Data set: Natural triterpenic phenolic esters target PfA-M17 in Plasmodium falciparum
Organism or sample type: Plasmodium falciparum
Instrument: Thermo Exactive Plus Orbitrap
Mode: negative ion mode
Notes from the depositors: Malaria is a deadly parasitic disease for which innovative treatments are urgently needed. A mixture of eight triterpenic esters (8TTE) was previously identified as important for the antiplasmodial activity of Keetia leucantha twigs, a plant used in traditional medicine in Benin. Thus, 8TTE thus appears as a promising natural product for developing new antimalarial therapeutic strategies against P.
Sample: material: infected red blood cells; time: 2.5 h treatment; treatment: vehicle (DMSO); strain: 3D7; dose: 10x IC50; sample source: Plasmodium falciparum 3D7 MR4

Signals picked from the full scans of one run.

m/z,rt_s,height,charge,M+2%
351.205,1163,1.4e6,-,-
324.194,1163,9.8e5,-,-
424.342,1163,9.4e5,1,-
301.205,1163,9.2e5,-,-
322.202,1163,8.1e5,-,-
452.343,1163,6.7e5,-,-
538.421,1163,5.6e5,-,-
520.363,1163,5.4e5,-,-
288.217,1164,2.7e6,1,-
369.275,1164,2.2e6,1,-
325.249,1164,2.0e6,1,-
293.187,1164,1.3e6,-,-
382.223,1164,7.4e5,-,-
356.199,1164,7.1e5,-,-
508.374,1164,6.6e5,-,-
375.205,1164,5.7e5,-,-
391.272,1164,1.0e6,-,-
352.212,1164,9.2e5,-,-
250.181,1164,6.3e5,-,-
342.241,1164,5.5e5,-,-
609.520,1165,4.7e6,1,-
608.536,1165,4.0e6,1,-
627.530,1165,2.0e6,1,-
292.191,1165,9.5e5,-,-
432.330,1165,8.5e5,-,-
592.541,1165,6.7e5,-,-
415.317,1165,2.5e6,1,-
647.535,1165,1.1e6,1,-
649.490,1165,1.0e6,-,-
555.473,1165,9.9e5,1,-
782.636,1165,9.5e5,1,-
333.217,1165,8.9e5,-,-
576.400,1165,7.9e5,-,-
553.458,1165,6.7e5,-,-
587.499,1165,5.8e5,-,-
362.283,1166,2.2e6,-,-
624.530,1166,1.0e6,-,-
688.489,1166,7.5e5,-,-
364.280,1166,7.0e5,-,-
656.484,1166,6.9e5,-,-
664.453,1166,6.6e5,-,-
683.495,1166,6.6e5,-,-
721.547,1166,6.5e5,-,-
583.504,1166,6.2e5,-,-
408.309,1166,6.1e5,-,-
386.327,1166,3.3e6,-,-
363.229,1166,2.1e6,1,-
668.484,1166,1.7e6,1,-
723.563,1166,1.1e6,1,-
402.340,1166,1.1e6,-,-
537.463,1166,5.9e5,-,-
387.327,1167,5.4e6,1,89
313.213,1167,3.6e6,1,-
694.572,1167,1.4e6,1,-
611.536,1167,1.2e6,1,-
719.531,1167,9.9e5,1,-
665.521,1167,8.9e5,-,-
543.223,1167,8.7e5,-,-
681.479,1167,7.0e5,-,-
623.499,1167,6.6e5,-,-
557.488,1167,6.3e5,-,-
667.500,1167,4.9e6,1,8
357.275,1167,3.6e6,1,-
356.207,1167,3.0e6,1,-
320.223,1167,2.9e6,1,-
329.243,1167,2.9e6,1,-
568.432,1167,1.9e6,1,-
473.284,1167,1.8e6,1,-
527.478,1167,1.8e6,1,-
716.484,1167,1.7e6,1,-
681.515,1167,1.4e6,1,-
652.491,1167,1.4e6,1,-
634.479,1167,1.3e6,1,-
472.287,1167,1.0e6,-,-
665.484,1167,1.0e6,1,38
543.473,1167,1.0e6,1,-
579.473,1167,7.9e5,-,-
690.505,1167,7.1e5,-,-
610.552,1167,6.6e5,-,-
429.277,1167,6.4e5,-,-
716.532,1167,6.2e5,-,-
626.546,1167,5.9e5,-,-
739.558,1167,5.8e5,-,-
707.494,1167,5.6e5,-,-
269.223,1167,5.6e5,-,-
614.437,1167,5.5e5,-,-
260.186,1168,5.1e6,1,14
294.218,1168,4.2e6,1,8
593.525,1168,2.6e6,1,-
408.238,1168,2.0e6,1,-
403.236,1168,1.2e6,1,34
662.583,1168,1.0e6,1,-
349.189,1168,8.7e5,-,-
663.468,1168,8.1e5,-,-
597.520,1168,6.9e5,-,-
691.499,1168,6.2e5,-,-
333.230,1168,5.9e5,-,-
384.194,1168,5.5e5,-,-
435.285,1169,3.0e6,1,-
325.202,1169,2.6e6,-,-
336.217,1169,1.6e6,1,-
703.536,1169,1.5e6,1,-
355.296,1169,7.4e5,-,-
336.254,1169,7.2e5,-,-
417.332,1169,6.9e5,-,-
354.264,1170,9.1e5,-,-
295.202,1170,4.4e6,1,-
371.246,1170,3.1e6,1,32
263.212,1170,7.4e5,-,-
335.270,1171,5.4e6,1,-
323.234,1171,3.1e6,1,-
359.210,1171,1.5e6,1,32
526.385,1171,1.1e6,1,-
384.275,1171,9.1e5,-,-
431.311,1171,6.8e5,-,-
636.531,1171,3.7e6,1,-
609.458,1171,2.9e6,1,-
355.260,1171,2.7e6,1,-
294.207,1171,2.4e6,1,-
280.179,1171,1.6e6,-,-
338.233,1171,1.5e6,1,-
634.441,1171,9.0e5,-,-
470.395,1171,7.0e5,-,-
451.317,1171,6.5e5,-,-
606.411,1171,5.8e5,-,-
336.228,1171,5.6e5,-,-
469.327,1171,5.5e5,-,-
401.337,1172,3.5e6,-,-
536.369,1172,3.2e6,1,-
409.270,1172,2.3e6,1,-
620.426,1172,1.7e6,1,-
349.249,1172,1.7e6,1,-
590.416,1172,1.2e6,1,-
385.226,1172,9.3e5,-,-
552.401,1172,7.3e5,-,-
265.180,1172,7.0e5,-,-
298.238,1172,6.0e5,-,-
286.202,1173,3.2e6,1,-
566.416,1173,2.8e6,1,-
318.228,1173,2.3e6,1,-
644.463,1173,1.3e6,1,-
441.405,1173,1.0e6,-,-
258.207,1173,6.0e5,-,-
615.436,1173,6.0e5,-,-
298.193,1173,5.7e5,-,-
581.416,1173,1.8e6,-,-
661.551,1173,1.7e6,1,-
316.227,1173,1.3e6,-,-
422.290,1173,1.2e6,1,-
565.421,1173,8.9e5,-,-
561.390,1173,6.9e5,-,-
318.209,1173,5.7e5,-,-
427.353,1173,5.5e5,-,-
633.447,1174,3.0e6,1,-
360.219,1174,2.1e6,-,-
404.226,1174,1.3e6,-,-
597.411,1174,1.1e6,1,-
625.514,1174,8.2e5,-,-
403.229,1174,6.1e5,-,-
350.233,1174,4.6e6,1,-
385.306,1174,4.6e6,1,-
279.159,1174,4.1e6,1,-
370.215,1174,3.6e6,1,36
555.400,1174,1.5e6,1,-
598.442,1174,1.2e6,1,-
591.437,1174,1.1e6,-,-
294.170,1174,9.2e5,-,-
400.233,1174,8.8e5,-,-
649.442,1174,7.8e5,-,-
592.431,1174,7.6e5,-,-
527.405,1174,7.2e5,-,-
527.369,1174,6.0e5,-,-
608.463,1174,5.6e5,-,-
353.252,1174,5.5e5,-,-
567.400,1175,4.0e6,1,-
619.431,1175,2.4e6,1,-
525.390,1175,2.4e6,1,-
265.192,1175,2.3e6,1,-
411.358,1175,2.1e6,1,-
438.341,1175,1.9e6,-,-
334.178,1175,1.7e6,1,32
569.416,1175,1.4e6,1,-
285.125,1175,1.2e6,-,-
410.254,1175,1.2e6,1,-
580.432,1175,1.1e6,1,-
535.411,1175,1.0e6,-,-
343.223,1175,9.4e5,-,-
604.468,1175,9.2e5,1,-
618.447,1175,8.4e5,-,-
357.227,1175,8.2e5,-,-
622.442,1175,7.7e5,-,-
680.556,1175,7.3e5,-,-
610.442,1175,6.8e5,-,-
624.458,1175,6.8e5,-,-
582.411,1175,5.8e5,-,-
494.395,1175,5.5e5,-,-
568.432,1175,4.1e6,1,-
358.259,1175,3.2e6,1,-
346.223,1175,3.0e6,1,-
409.306,1175,1.9e6,1,-
